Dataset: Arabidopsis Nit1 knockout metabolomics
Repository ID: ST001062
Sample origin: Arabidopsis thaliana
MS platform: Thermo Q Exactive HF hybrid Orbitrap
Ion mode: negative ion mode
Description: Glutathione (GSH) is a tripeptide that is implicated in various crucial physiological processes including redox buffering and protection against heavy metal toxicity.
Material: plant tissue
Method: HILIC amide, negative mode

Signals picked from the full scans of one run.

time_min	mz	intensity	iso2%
2.89	247.8923	3.3e5	-
2.92	62.5861	2.1e6	-
2.93	451.1181	9.1e5	-
2.93	241.8917	2.8e5	-
2.94	124.9829	2.5e6	-
2.94	269.9066	1.8e6	-
2.94	408.0422	6.3e5	-
2.94	299.8921	3.4e5	-
2.98	112.0297	8.5e5	-
2.99	385.1143	3.6e6	-
2.99	345.0465	6.7e5	-
3.00	450.1986	2.5e6	-
3.00	61.3954	2.2e6	-
3.00	112.0273	1.7e6	-
3.01	582.1839	1.4e6	-
3.01	290.0631	1.2e6	-
3.01	115.9195	7.0e5	-
3.01	447.9425	6.0e5	-
3.01	61.5901	3.5e5	-
3.04	62.5614	4.0e5	-
3.04	62.5876	2.1e6	-
3.04	212.0747	9.5e5	-
3.05	195.0517	1.0e6	-
3.09	449.1862	4.1e6	-
3.09	265.9122	1.2e6	-
3.09	100.9324	6.1e5	-
3.09	173.0084	2.9e5	-
3.09	237.1401	1.6e6	-
3.10	247.8923	3.6e5	-
3.11	269.9067	2.1e6	-
3.11	103.9190	1.3e6	-
3.11	282.9024	9.8e5	-
3.11	229.0808	6.5e5	-
3.11	115.9196	6.1e5	-
3.13	560.2749	1.0e6	-
3.14	240.0360	9.5e5	-
3.14	62.5878	2.0e6	-
3.14	149.9121	6.7e5	-
3.19	203.0192	1.0e6	-
3.19	162.9129	3.0e5	-
3.19	470.1306	3.6e5	-
3.23	211.0244	3.5e6	-
3.23	263.0158	1.2e6	-
3.24	175.0241	2.1e6	-
3.24	100.9324	8.8e5	-
3.24	415.0490	6.8e5	-
3.24	116.9274	6.7e5	-
3.26	451.2024	3.6e5	-
3.27	269.9066	1.7e6	-
3.27	186.9051	1.5e6	-
3.27	265.9121	1.1e6	-
3.27	212.0043	6.1e5	-
3.27	241.8916	3.8e5	-
3.27	61.4203	3.5e5	-
3.27	200.0196	3.2e5	-
3.28	303.8869	1.2e6	-
3.28	582.1835	7.9e5	-
3.29	450.1990	2.1e6	-
3.29	62.3875	3.5e5	-
3.31	62.5872	2.4e6	-
3.31	91.0024	3.0e5	-
3.32	212.0747	1.0e6	-
3.32	61.4204	3.8e5	-
3.34	62.3988	6.9e5	-
3.34	269.9067	1.6e6	-
3.34	345.0466	1.1e6	-
3.34	248.8936	6.4e5	-
3.36	175.0241	1.8e6	-
3.36	385.1143	1.5e6	-
3.36	239.9035	1.3e6	-
3.36	112.0274	1.0e6	-
3.37	128.0342	3.7e6	-
3.37	164.9371	7.3e5	-
3.37	62.3993	6.1e5	-
3.37	112.0296	3.8e5	-
3.38	62.5874	2.3e6	-
3.39	408.0423	8.2e5	-
3.39	62.3875	3.3e5	-
3.39	451.1182	9.1e5	-
3.41	197.9059	1.0e6	-
3.41	353.0844	3.2e5	-
3.43	247.8923	7.0e5	-
3.45	449.1862	4.2e6	-
3.45	213.9162	2.5e6	-
3.45	240.9019	2.1e6	-
3.45	103.9190	1.9e6	-
3.45	269.9067	1.3e6	-
3.45	162.9128	8.4e5	-
3.45	149.9121	7.6e5	-
3.45	242.8992	3.2e5	-
3.45	425.0687	2.7e5	-
3.46	62.3876	3.5e5	-
3.47	286.8966	2.8e5	-
3.48	61.5789	7.0e5	-
3.48	451.0709	1.6e6	-
3.49	223.0359	4.1e5	-
3.50	61.5903	3.4e5	-
3.51	388.0889	3.8e5	-
3.51	62.5874	2.5e6	-
3.51	61.3949	2.5e6	-
3.52	116.9274	1.2e6	-
3.52	257.8938	3.9e5	-
3.53	199.9014	2.5e5	-
3.53	247.9475	3.9e6	-
3.54	303.8869	3.1e6	-
3.54	103.9190	1.4e6	-
3.55	115.9195	7.9e5	-
3.55	276.8679	7.9e5	-
3.55	464.1777	2.5e5	-
3.56	61.3951	2.3e6	-
3.57	124.9829	3.4e6	-
3.57	248.8936	3.3e5	-
3.58	182.0452	3.6e6	-
3.59	245.8948	3.9e6	-
3.59	140.9675	3.5e6	-
3.59	211.0357	3.2e6	-
3.59	181.9944	2.9e6	-
3.59	281.0702	2.7e6	-
3.59	309.1016	2.6e6	-
3.59	122.9746	2.3e6	-
3.59	315.0725	1.9e6	-
3.59	238.0720	1.6e6	-
3.59	265.8959	1.4e6	-
3.59	451.0708	1.4e6	-
3.59	138.0186	7.3e5	-
3.59	127.0026	6.6e5	-
3.59	244.8969	5.2e5	-
3.60	263.0159	1.7e6	-
3.60	815.5004	1.7e6	-
3.60	741.4734	9.8e5	-
3.60	743.4879	8.0e5	-
3.60	200.0196	7.8e5	-
3.60	397.1465	6.1e5	-
3.60	117.0182	5.2e5	-
3.60	745.5024	4.5e5	-
3.60	218.1031	4.4e5	-
3.60	105.0181	3.6e5	-
3.60	270.0477	3.4e5	-
3.60	155.8732	3.2e5	-
3.60	214.8796	2.1e6	-
3.60	100.9324	1.9e6	-
3.60	115.0025	1.4e6	-
3.60	134.8936	1.2e6	-
3.60	216.8765	7.8e5	-
3.60	224.8267	6.9e5	-
3.60	248.9218	5.8e5	-
3.60	247.8923	4.1e5	-
3.60	249.8488	2.8e5	-
3.61	222.8296	6.4e5	-
3.62	168.8862	2.7e5	-
3.62	133.0656	2.6e5	-
3.63	144.9225	5.1e5	-
3.63	133.0132	2.7e5	-
3.63	386.1176	2.4e5	-
3.64	91.0024	1.6e6	-
3.65	221.0452	1.6e6	4
3.65	385.1143	1.2e6	-
3.65	129.0379	6.0e5	-
3.66	636.1340	3.0e5	-
3.67	385.0896	9.1e5	-
3.68	322.0934	1.7e6	-
3.68	115.0027	7.4e5	-
3.68	203.9968	4.6e5	-
3.68	111.0076	2.7e5	-
3.68	152.0344	5.7e5	-
3.69	129.0379	5.1e5	-
3.71	100.0028	2.3e6	-
3.71	61.9960	4.5e5	-
3.72	191.0343	1.3e6	-
3.72	389.0649	1.0e6	29
3.72	129.0182	9.7e5	-
3.72	433.2085	6.6e5	-
3.73	61.9784	4.6e5	-
3.75	280.0464	1.4e6	-
3.75	192.0331	1.1e6	-
3.75	319.9963	2.5e5	-
3.76	122.9746	1.3e6	-
3.77	115.0025	8.6e5	-
3.77	108.9754	5.5e5	-
3.77	161.0810	4.6e5	-
3.77	112.9867	4.3e5	-
3.78	72.9918	4.2e6	-
3.78	100.0028	2.8e6	-
3.78	100.9324	1.7e6	-
3.78	128.0091	1.6e6	-
3.78	129.0182	1.4e6	-
3.78	99.0075	8.2e5	-
3.78	134.8936	7.0e5	-
3.78	461.0764	5.6e5	-
3.78	209.0663	4.1e5	-
3.78	111.0076	3.6e5	-
3.78	163.0603	3.2e5	-
3.81	117.0182	5.2e5	-
3.82	100.9324	1.6e6	-
3.82	142.9976	1.3e6	-
3.82	207.9319	5.4e5	-
3.82	405.1405	3.6e5	-
3.82	308.0085	2.6e5	-
3.83	493.1754	1.5e6	-
3.83	344.0989	7.0e5	-
3.83	299.0080	6.4e5	-
3.83	191.9578	5.6e5	-
3.83	252.9249	5.1e5	-
3.83	236.9508	4.5e5	-
3.83	493.1029	3.1e5	-
3.83	353.1820	2.6e5	-
3.83	337.1143	2.5e5	-
3.85	91.0024	1.8e6	-
3.85	100.9324	1.6e6	-
3.87	309.1194	1.0e6	-
3.88	197.8074	2.4e6	51
3.88	431.1925	2.2e6	-
3.88	195.8103	2.0e6	-
3.88	132.8668	9.5e5	-
3.89	100.0028	2.0e6	-
3.89	147.0653	1.7e6	-
3.89	122.0236	7.5e5	-
3.92	132.8667	1.3e6	-
3.92	201.8016	2.5e5	-
3.93	421.1639	6.1e5	35
3.93	134.8936	6.0e5	-
3.94	72.9918	3.8e6	-
3.94	153.8676	3.3e5	-
3.95	100.0028	2.4e6	-
3.95	91.0024	1.9e6	-
3.95	122.9746	1.6e6	-
3.95	503.2140	2.7e5	-
3.95	377.1092	1.5e6	-
3.95	394.0993	7.1e5	-
3.95	279.8580	6.5e5	-
3.95	273.0021	6.3e5	-
3.95	216.9441	6.1e5	-
3.95	309.0467	5.6e5	-
3.95	128.9311	4.8e5	-
3.95	149.0446	4.3e5	-
3.95	257.0280	4.2e5	-
3.95	120.9953	2.7e5	-
3.96	205.0172	3.3e5	-
3.98	100.0028	2.2e6	-
3.98	147.0653	1.6e6	-
3.98	117.0216	1.6e6	9
3.98	117.0229	1.1e6	14
3.98	117.0238	9.4e5	-
3.98	116.9962	8.9e5	-
3.98	277.8610	6.5e5	-
3.98	464.1776	5.9e5	-
3.98	450.1621	5.7e5	-
3.98	217.9705	4.7e5	-
3.98	201.9964	4.1e5	-
3.98	388.0890	3.1e5	-
3.98	235.9185	3.1e5	-
3.98	127.0025	3.1e5	-
3.98	117.0266	2.6e5	-
3.98	217.0713	2.4e5	-
3.98	117.0422	9.4e5	-
3.99	240.0360	6.1e5	-
3.99	113.0233	2.9e5	-
4.00	189.0762	6.7e5	-
4.01	213.0168	6.5e5	-
4.01	231.9315	5.9e5	-
4.01	367.0804	2.9e5	-
4.01	72.9918	3.5e6	-
4.01	142.9976	8.9e5	-
4.01	167.0454	4.3e5	-
4.01	243.0640	3.2e5	-
4.04	132.8668	1.2e6	-
4.04	111.0076	3.7e5	-
4.05	100.0028	2.0e6	-
4.05	181.0711	1.9e6	-
4.05	129.0182	1.1e6	-
4.05	171.0291	3.3e5	-
4.05	100.9324	1.4e6	-
4.05	173.0448	4.1e5	-
4.05	135.0652	3.2e5	-
4.05	255.8222	3.0e5	-
4.05	145.0496	2.7e5	-
4.06	226.1082	8.6e5	-
4.06	348.1021	5.9e5	-
4.06	257.8192	2.9e5	-
4.07	147.0653	2.5e6	-
4.07	322.0934	2.1e6	-
4.07	146.9649	1.1e6	-
4.07	364.0890	1.1e6	-
4.07	385.0895	6.4e5	-
4.07	339.0673	4.0e5	-
4.08	186.1129	4.3e5	-
4.09	100.9324	1.2e6	-
4.10	347.0986	3.7e6	-
4.10	122.9746	1.7e6	-
4.10	187.8604	1.3e6	64
4.10	337.0698	6.0e5	-
4.10	301.0931	2.9e5	-
4.12	387.1664	1.6e6	4
4.13	335.0735	1.0e6	-
4.13	272.0779	9.4e5	-
4.13	133.0495	1.1e6	-
4.13	350.0369	7.4e5	-
4.13	110.0235	4.4e5	-
4.13	405.1236	4.0e5	-
4.13	128.9585	3.5e5	-
4.13	61.9784	2.7e5	-
4.14	341.1455	5.4e5	-
4.15	111.0076	8.0e5	-
4.16	404.1201	2.1e6	-
4.16	377.1010	2.8e6	34
4.16	71.0125	1.0e6	-
4.16	112.9845	5.0e5	-
4.16	333.0830	4.8e5	-
4.16	424.1466	3.9e5	-
4.16	357.1194	2.8e5	-
4.16	96.7822	2.6e5	-
4.17	100.0028	2.3e6	-
4.17	83.0125	4.2e5	-
4.19	91.0024	1.7e6	-
4.20	89.0231	2.0e6	-
4.20	351.8614	3.4e5	-
4.20	127.0025	2.5e5	-
4.20	287.0410	3.8e6	-
4.20	243.0509	1.0e6	-
4.20	140.9852	6.4e5	-
4.20	418.1455	5.8e5	-
4.21	115.0025	1.4e6	-
4.21	189.0762	5.5e5	-
4.21	211.0279	2.5e5	-
4.23	132.8667	2.1e6	-
4.23	254.0275	2.5e5	-
4.23	151.0027	3.2e5	-
4.23	315.8846	3.0e5	-
4.23	169.0134	3.0e5	-
4.23	319.0672	3.0e5	-
4.24	100.0028	2.5e6	-
4.24	361.1508	2.4e6	-
4.24	292.0313	2.1e6	-
4.24	228.9997	1.7e6	-
4.24	469.0812	1.7e6	-
4.24	134.8640	1.4e6	-
4.24	391.0328	1.3e6	-
4.24	385.1506	1.2e6	-
4.24	87.0074	1.1e6	-
4.24	421.1638	1.1e6	24
4.24	217.0714	9.0e5	-
4.24	192.0224	8.2e5	-
4.24	210.9824	8.1e5	-
4.24	308.0545	7.8e5	-
4.24	127.0026	7.1e5	-
4.24	63.5035	6.5e5	-
4.24	136.8621	6.4e5	-
4.24	160.8411	6.1e5	-
4.24	162.8382	5.7e5	-
4.24	309.0465	5.7e5	-
4.24	230.9974	5.5e5	-
4.24	213.0168	5.5e5	-
4.24	377.0537	5.1e5	-
4.24	288.0445	5.0e5	-
4.24	315.0032	4.7e5	-
4.24	353.8586	4.4e5	-
4.24	281.0516	4.3e5	-
4.24	323.0177	4.3e5	-
4.24	310.0512	4.2e5	-
4.24	281.0703	4.0e5	-
4.24	305.1146	3.4e5	-
4.24	131.0224	3.4e5	-
4.24	130.9975	3.3e5	-
4.24	229.0547	3.2e5	-
4.24	289.0567	3.2e5	-
4.24	141.0183	2.8e5	-
4.24	437.1589	2.6e5	-
4.24	94.9796	2.6e5	-
4.24	397.1272	2.6e5	-
4.24	299.0082	2.5e5	-
4.25	223.0457	3.2e6	-
4.25	83.0126	2.9e6	-
4.25	339.0933	1.1e6	-
4.25	73.0282	1.1e6	-
4.25	367.0408	5.1e5	-
4.25	238.0284	4.0e5	-
4.25	124.9704	2.8e5	-
4.25	60.9918	2.6e5	-
4.25	321.0999	2.6e5	-
4.26	177.0397	2.5e6	-
4.26	101.0232	2.0e6	-
4.26	124.9869	1.1e6	-
4.26	94.0286	2.9e5	-
4.26	183.9993	3.3e6	-
4.26	208.9854	2.6e6	-
4.26	228.0511	2.1e6	-
4.26	155.0089	8.4e5	-
4.26	140.0091	8.2e5	-
4.26	182.9694	4.7e5	-
4.26	86.7561	4.4e5	-
4.26	309.1017	3.8e5	-
4.26	63.5045	3.7e5	-
4.26	400.9448	3.4e5	-
4.26	390.0365	3.2e5	-
4.26	255.0128	2.8e5	-
4.27	383.0470	3.8e6	-
4.27	147.0289	1.9e6	-
4.27	159.0290	1.9e6	-
4.27	112.0109	1.1e6	-
4.27	287.0045	9.0e5	-
